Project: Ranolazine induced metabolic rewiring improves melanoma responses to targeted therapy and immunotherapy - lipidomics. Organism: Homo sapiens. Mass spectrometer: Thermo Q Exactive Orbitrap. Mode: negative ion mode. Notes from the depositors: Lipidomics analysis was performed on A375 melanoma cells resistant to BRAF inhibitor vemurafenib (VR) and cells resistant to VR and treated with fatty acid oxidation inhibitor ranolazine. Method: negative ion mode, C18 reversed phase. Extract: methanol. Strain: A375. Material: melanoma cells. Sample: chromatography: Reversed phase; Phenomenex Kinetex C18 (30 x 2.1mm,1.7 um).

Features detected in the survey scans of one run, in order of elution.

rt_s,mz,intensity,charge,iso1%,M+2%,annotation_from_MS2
12,136.8906,5.6e6,-,-,-,
12,191.0190,5.0e6,-,-,-,
12,606.0746,4.2e6,-,-,-,
12,338.9887,2.7e6,-,-,-,
12,302.0519,2.0e6,-,-,-,
12,285.0729,2.0e6,-,-,-,
12,320.0623,2.0e6,-,-,-,
12,196.8942,7.4e5,-,-,-,
12,426.0224,6.5e5,-,-,-,
12,613.1401,6.3e5,-,-,-,
12,178.8834,3.8e5,-,-,-,
12,346.0559,2.2e5,-,-,-,
13,306.0766,2.5e7,1,9,5,
13,146.0448,9.1e6,-,-,-,
13,174.0399,7.9e6,-,-,-,
13,218.1030,7.2e6,-,-,-,
13,134.8935,6.0e6,-,-,-,
13,133.0130,4.6e6,-,-,-,
13,154.9272,4.5e6,-,-,-,
13,328.0587,4.4e6,1,10,-,
13,212.8864,2.5e6,-,-,-,
13,188.0557,1.8e6,-,-,-,
13,386.0175,1.7e6,-,-,-,
13,214.8835,1.7e6,-,-,-,
13,156.9243,1.6e6,-,-,-,
13,225.9861,1.6e6,-,-,-,
13,204.0040,1.2e6,-,-,-,
13,308.0987,1.1e6,-,-,-,
13,272.0889,9.6e5,-,-,-,
13,128.0341,9.2e5,-,-,-,
13,216.9280,9.1e5,-,-,-,
13,274.8874,7.6e5,-,-,-,
13,242.0798,6.2e5,-,-,-,
13,227.9832,5.7e5,-,-,-,
13,334.8432,5.4e5,-,-,-,
13,198.9173,4.5e5,-,-,-,
13,360.9709,4.2e5,-,-,-,
13,214.0482,4.1e5,-,-,-,
14,234.8686,4.6e6,-,-,-,
14,215.0324,4.3e6,-,-,-,
14,292.8456,4.2e6,-,-,-,
14,290.8487,3.2e6,-,-,-,
14,150.8855,3.1e6,-,-,-,
14,152.8826,3.0e6,-,-,-,
14,294.8424,2.2e6,-,-,-,
14,296.8216,1.4e6,-,-,-,
14,217.0294,1.2e6,-,-,-,
14,490.7660,1.1e6,-,-,-,
14,168.0270,1.1e6,-,-,-,
14,372.8517,1.1e6,-,-,-,
14,350.8036,9.5e5,-,-,-,
14,492.7631,9.1e5,-,-,-,
14,432.8069,8.8e5,-,-,-,
14,332.8462,8.0e5,-,-,-,
14,354.8280,6.8e5,-,-,-,
14,145.0608,5.3e5,-,-,-,
14,278.8586,4.6e5,-,-,-,
14,296.8395,4.1e5,-,-,-,
14,296.8691,3.4e5,-,-,-,
14,434.7683,3.4e5,-,-,-,
14,436.7658,2.7e5,-,-,-,
14,236.9311,2.6e5,-,-,-,
15,338.9374,6.2e6,1,6,64,
15,258.9134,5.0e6,-,-,-,
15,314.8931,3.9e6,-,-,-,
15,316.8900,3.9e6,-,-,-,
15,256.9342,3.4e6,-,-,-,
15,198.9750,3.4e6,-,-,-,
15,258.9313,2.2e6,-,-,-,
15,398.8752,1.9e6,-,-,-,
15,316.8721,1.9e6,-,-,-,
15,179.0554,1.9e6,-,-,-,
15,396.8960,1.7e6,-,-,-,
15,260.9105,1.7e6,-,-,-,
15,232.8895,1.6e6,-,-,-,
15,480.8964,1.6e6,-,-,-,
15,478.8993,1.6e6,-,-,-,
15,398.8930,1.6e6,-,-,-,
15,234.8865,1.5e6,-,-,-,
15,538.8553,1.3e6,-,-,-,
15,374.8487,1.3e6,-,-,-,
15,342.9135,1.2e6,-,-,-,
15,318.8870,1.2e6,-,-,-,
15,318.8691,1.2e6,-,-,-,
15,400.8722,1.1e6,-,-,-,
15,620.8592,1.1e6,-,-,-,
15,260.9759,1.1e6,-,-,-,
15,146.9820,1.1e6,-,-,-,
15,536.8579,1.1e6,-,-,-,
15,130.0862,9.9e5,-,-,-,
15,374.8307,9.9e5,-,-,-,
15,456.8519,9.6e5,-,-,-,
15,174.9302,9.4e5,-,-,-,
15,376.8276,9.2e5,-,-,-,
15,188.0454,8.3e5,-,-,-,
15,454.8548,8.3e5,-,-,-,
15,678.8174,8.1e5,-,-,-,
15,342.9309,7.7e5,-,-,-,
15,239.0772,7.1e5,-,-,-,
15,250.0309,6.4e5,-,-,-,
15,176.9272,6.0e5,-,-,-,
15,482.8937,5.7e5,-,-,-,
15,350.0405,5.6e5,-,-,-,
15,622.8571,5.4e5,-,-,-,
15,176.9093,5.3e5,-,-,-,
15,536.7748,5.1e5,-,-,-,
15,318.8512,4.9e5,-,-,-,
15,260.9284,4.8e5,-,-,-,
15,676.8201,4.8e5,-,-,-,
15,538.8367,4.7e5,-,-,-,
15,736.7762,4.5e5,-,-,-,
15,538.7716,4.5e5,-,-,-,
15,376.8101,4.4e5,-,-,-,
15,176.0088,4.3e5,-,-,-,
15,514.7271,4.3e5,-,-,-,
15,680.8141,4.1e5,-,-,-,
15,540.8340,3.9e5,-,-,-,
15,516.7893,3.7e5,-,-,-,
15,180.0659,3.7e5,-,-,-,
15,572.6859,3.7e5,-,-,-,
15,168.0422,3.4e5,-,-,-,
15,424.9347,3.2e5,-,-,-,
15,378.8067,2.9e5,-,-,-,
15,307.9898,2.5e5,-,-,-,
15,276.8843,2.1e5,-,-,-,
16,362.9821,1.0e7,1,10,32,
16,282.9580,8.7e6,-,-,-,
16,280.9788,8.3e6,-,-,-,
16,444.9851,6.3e6,-,-,-,
16,364.9610,5.6e6,-,-,-,
16,526.9882,4.4e6,-,-,-,
16,178.9719,4.2e6,-,-,-,
16,340.9168,3.7e6,-,-,-,
16,420.9407,3.6e6,1,9,71,
16,422.9199,3.0e6,-,-,-,
16,502.9439,3.0e6,-,-,-,
16,171.0267,2.8e6,-,-,-,
16,608.9916,2.8e6,-,-,-,
16,282.9757,2.7e6,-,-,-,
16,446.9643,2.7e6,-,-,-,
16,584.9471,2.5e6,1,12,53,
16,504.9412,2.0e6,-,-,-,
16,212.0900,1.9e6,-,-,-,
16,446.9821,1.9e6,-,-,-,
16,504.9229,1.8e6,-,-,-,
16,560.9024,1.7e6,-,-,-,
16,200.9541,1.6e6,-,-,-,
16,562.8997,1.3e6,-,-,-,
16,642.9057,1.3e6,-,-,-,
16,480.8783,1.2e6,-,-,-,
16,644.9042,1.1e6,-,-,-,
16,702.8616,9.5e5,-,-,-,
16,748.9532,9.5e5,-,-,-,
16,200.9720,9.2e5,-,-,-,
16,424.9170,9.0e5,-,-,-,
16,618.8612,8.8e5,-,-,-,
16,482.8755,8.0e5,-,-,-,
16,724.9089,7.9e5,-,-,-,
16,700.8643,6.7e5,-,-,-,
16,164.0708,6.3e5,-,-,-,
16,750.9509,6.2e5,-,-,-,
16,378.9559,5.9e5,-,-,-,
16,170.0427,5.4e5,-,-,-,
16,658.8794,4.8e5,-,-,-,
16,808.9098,4.8e5,-,-,-,
16,400.8902,4.5e5,-,-,-,
16,576.8765,4.4e5,-,-,-,
16,354.9115,4.2e5,-,-,-,
16,578.8743,4.1e5,-,-,-,
16,726.8243,3.6e5,-,-,-,
16,660.8787,3.5e5,-,-,-,
16,702.7806,3.5e5,-,-,-,
16,718.8368,3.3e5,-,-,-,
16,416.0532,3.1e5,-,-,-,
16,764.9265,3.0e5,-,-,-,
16,438.8935,3.0e5,-,-,-,
16,636.8334,2.8e5,-,-,-,
16,634.8346,2.8e5,-,-,-,
16,581.0436,2.7e5,-,-,-,
16,506.9383,2.6e5,-,-,-,
16,380.9531,2.6e5,-,-,-,
16,414.8665,2.5e5,-,-,-,
16,700.7808,2.5e5,-,-,-,
16,888.9149,2.4e5,-,-,-,
16,766.9251,2.4e5,-,-,-,
16,822.8858,2.3e5,-,-,-,
17,141.0158,5.3e7,1,5,1,
17,387.0264,2.3e7,1,12,2,
17,305.0233,2.2e7,1,9,2,
17,469.0294,1.4e7,1,14,3,
17,223.0197,1.1e7,1,6,-,
17,551.0328,7.8e6,1,14,4,
17,633.0360,3.9e6,1,18,-,
17,715.0393,2.1e6,1,20,-,
17,690.9946,1.8e6,1,17,36,
17,528.9856,1.3e6,1,15,-,
17,403.0005,1.2e6,-,-,-,
17,485.0035,1.1e6,1,14,-,
17,345.0157,9.9e5,-,-,-,
17,567.0066,9.5e5,-,-,-,
17,608.9085,8.2e5,-,-,-,
17,624.9652,7.8e5,-,-,-,
17,690.9114,7.6e5,-,-,-,
17,772.9976,7.5e5,-,-,-,
17,460.9592,7.5e5,-,-,-,
17,610.9902,7.5e5,-,-,-,
17,797.0421,7.2e5,-,-,-,
17,649.0095,6.8e5,-,-,-,
17,526.9049,6.7e5,-,-,-,
17,320.9972,6.6e5,-,-,-,
17,586.8610,5.8e5,-,-,-,
17,668.8650,5.7e5,-,-,-,
17,600.9210,5.6e5,-,-,-,
17,706.9684,5.2e5,-,-,-,
17,748.8702,4.9e5,-,-,-,
17,502.8606,4.8e5,-,-,-,
17,520.9152,4.6e5,-,-,-,
17,830.9564,4.6e5,-,-,-,
17,602.9189,4.5e5,-,-,-,
17,564.8968,4.4e5,-,-,-,
17,436.9145,4.2e5,-,-,-,
17,855.0010,4.0e5,-,-,-,
17,731.0131,3.7e5,-,-,-,
17,788.9715,3.6e5,-,-,-,
17,462.9566,3.5e5,-,-,-,
17,156.9899,3.5e5,-,-,-,
17,610.9055,3.5e5,-,-,-,
17,854.9180,3.4e5,-,-,-,
17,879.0459,3.4e5,-,-,-,
17,832.9540,3.3e5,-,-,-,
17,684.9237,3.3e5,-,-,-,
17,740.8831,3.3e5,-,-,-,
17,808.8269,3.0e5,-,-,-,
17,554.8291,2.9e5,-,-,-,
17,544.9597,2.9e5,-,-,-,
17,540.1031,2.7e5,-,-,-,
17,774.9962,2.7e5,-,-,-,
17,591.0252,2.7e5,-,-,-,
17,692.9098,2.6e5,-,-,-,
17,378.9301,2.6e5,-,-,-,
17,296.9526,2.6e5,-,-,-,
17,682.8405,2.5e5,-,-,-,
17,912.9591,2.5e5,-,-,-,
17,528.9021,2.4e5,-,-,-,
17,830.8742,2.4e5,-,-,-,
17,890.9126,2.3e5,-,-,-,
17,626.9655,2.2e5,-,-,-,
17,832.8720,2.2e5,-,-,-,
17,636.7490,2.0e5,-,-,-,
17,684.8400,1.9e5,-,-,-,
17,708.9672,1.8e5,-,-,-,
17,774.9139,1.8e5,-,-,-,
17,660.7952,1.8e5,-,-,-,
17,846.9297,1.7e5,-,-,-,
17,578.8542,1.7e5,-,-,-,
17,269.1032,1.7e5,-,-,-,
17,266.9632,1.6e5,-,-,-,
19,427.0188,7.5e5,-,-,-,
19,632.9526,6.2e5,-,-,-,
19,373.0107,5.8e5,-,-,-,
19,320.9713,5.6e5,-,-,-,
19,509.0218,5.2e5,-,-,-,
19,714.9560,5.1e5,-,-,-,
19,291.0078,4.8e5,-,-,-,
19,402.9744,4.6e5,-,-,-,
19,772.9151,4.5e5,-,-,-,
19,455.0139,3.8e5,-,-,-,
19,796.9602,3.6e5,-,-,-,
19,263.0126,3.5e5,-,-,-,
19,296.9268,3.4e5,-,-,-,
19,537.0167,3.1e5,-,-,-,
19,600.8376,3.1e5,-,-,-,
19,247.0312,3.0e5,-,-,-,
19,484.9778,3.0e5,-,-,-,
19,624.8817,2.8e5,-,-,-,
19,750.8703,2.8e5,-,-,-,
19,410.9874,2.8e5,-,-,-,
19,493.0413,2.8e5,-,-,-,
19,706.8856,2.7e5,-,-,-,
19,127.0001,2.5e5,-,-,-,
19,492.9910,2.4e5,-,-,-,
19,446.8988,2.2e5,-,-,-,
19,362.8985,2.2e5,-,-,-,
19,658.7964,2.0e5,-,-,-,
19,619.0202,1.8e5,-,-,-,
20,165.0272,5.4e5,-,-,-,
20,411.0377,5.0e5,-,-,-,
20,329.0345,2.6e5,-,-,-,
22,189.0387,2.8e5,-,-,-,
23,168.0018,2.2e5,-,-,-,
30,134.8935,6.2e5,-,-,-,
30,178.9719,5.9e5,-,-,-,
30,136.8906,2.1e5,-,-,-,
47,393.1112,2.2e5,1,22,34,
47,417.1555,2.7e7,1,25,4,
48,403.1400,6.3e5,1,21,4,
48,457.0598,2.8e5,-,-,-,
48,158.9745,3.0e5,-,-,-,
49,217.0027,9.3e5,-,-,-,
53,134.8935,3.7e5,-,-,-,
71,234.9756,3.1e5,-,-,-,
75,201.0250,3.5e5,1,11,-,
77,223.0281,5.9e5,1,3,10,
77,235.9735,2.9e5,-,-,-,
77,239.0596,2.4e5,-,-,-,
81,563.3530,2.8e5,1,33,5,
90,158.9746,2.6e5,-,-,-,
93,158.9746,2.7e5,-,-,-,
97,158.9746,2.9e5,-,-,-,
100,265.1481,5.3e5,-,-,-,
100,158.9745,2.8e5,-,-,-,
102,297.1532,4.8e5,1,17,2,
104,158.9745,3.1e5,-,-,-,
105,501.6657,4.7e5,2,41,-,
107,514.6732,3.0e5,2,51,-,
107,309.1745,2.4e5,1,14,-,
109,353.2006,1.8e5,1,19,-,
110,311.1690,1.6e6,1,18,5,
113,185.1540,2.3e5,1,14,-,
115,388.1557,8.1e5,1,26,4,
116,269.2124,1.6e6,1,17,2,
116,158.9745,4.4e5,-,-,-,
116,293.1796,3.6e5,1,16,6,
118,325.1845,2.0e6,1,20,4,
118,158.9745,5.0e5,-,-,-,
121,343.1704,3.5e5,1,26,4,
121,271.2281,1.8e5,1,17,-,
123,295.2280,4.1e5,1,20,-,
123,199.1698,8.6e5,-,-,-,
124,283.2282,3.8e5,1,20,-,
125,339.2001,1.3e6,1,20,5,
126,158.9745,5.0e5,-,-,-,
126,500.2788,2.6e5,1,28,-,
128,431.3016,6.9e5,1,26,-,
129,433.3178,2.3e5,1,28,5,
129,225.1858,2.9e5,1,18,-,
131,158.9745,5.4e5,-,-,-,
131,205.1593,2.8e5,1,16,-,
131,599.3209,3.2e5,1,28,8,
132,297.2437,2.4e6,1,19,2,
132,213.1856,5.9e5,1,14,-,
132,524.2996,2.2e5,1,32,-,
133,554.3466,9.5e5,1,29,6,
134,473.2830,2.3e5,1,32,8,
135,452.2787,3.4e5,1,25,4,
135,580.3625,4.7e5,1,35,7,
136,331.2129,2.7e5,1,20,-,
137,317.1972,3.4e5,1,17,-,C16H29O6-
138,158.9745,9.6e5,-,-,-,
138,478.2942,5.7e5,1,27,-,
138,303.1816,3.6e5,1,18,-,C15H27O6-
138,361.2599,4.6e6,1,22,3,
138,239.2016,3.7e5,1,16,-,
138,289.1660,3.3e5,1,14,-,C14H25O6-
139,275.1503,2.3e5,1,14,-,
140,261.1345,1.9e5,1,14,-,
141,227.2014,5.6e6,1,15,1,
141,436.2835,7.1e5,1,22,3,
145,158.9745,7.7e5,-,-,-,
145,327.2333,2.8e5,1,25,-,
146,582.3782,6.4e5,1,33,7,
147,253.2173,3.8e6,1,17,1,
148,480.3099,1.5e6,1,26,4,
148,389.3093,5.6e5,1,26,-,
148,303.2332,2.7e5,1,21,-,
149,241.2171,3.6e6,1,17,1,
150,243.8993,2.1e5,-,-,-,
150,465.3045,1.1e6,1,34,-,
150,146.9649,8.4e5,-,-,-,
150,279.2330,6.1e5,-,-,-,
150,341.2699,2.6e5,1,26,-,
151,381.3374,2.9e5,1,34,-,
151,429.1071,1.7e5,1,33,-,
152,362.2676,6.7e5,1,16,-,
152,389.2909,1.7e8,1,24,4,
152,365.2464,4.8e6,1,20,32,
152,375.2754,3.0e6,1,23,3,
152,667.5333,2.0e6,1,37,10,
152,659.5473,9.8e5,1,37,10,C38H75O8-
152,666.5365,5.1e5,-,-,-,
152,571.4945,3.2e5,1,49,11,
152,329.2491,2.6e5,-,-,-,
152,265.1481,2.5e5,1,16,-,
152,173.0446,2.4e5,-,-,-,
152,557.4787,2.2e5,1,43,-,
152,325.1848,1.8e5,-,-,-,
152,583.4942,1.8e5,-,-,-,
153,267.2330,7.6e5,1,22,-,
153,141.0157,5.7e5,-,-,-,
153,435.2025,2.1e5,-,-,-,
153,231.0871,2.0e5,-,-,-,
153,223.0279,6.8e5,-,-,-,
153,464.3148,5.0e5,1,26,-,
153,159.9746,3.0e5,-,-,-,
153,239.0594,2.6e5,-,-,-,
154,158.9744,2.5e6,-,-,-,
155,429.1950,6.3e5,-,-,-,
155,146.9648,7.4e5,-,-,-,
155,455.1915,5.8e5,1,30,10,
156,255.2328,6.7e7,1,18,1,
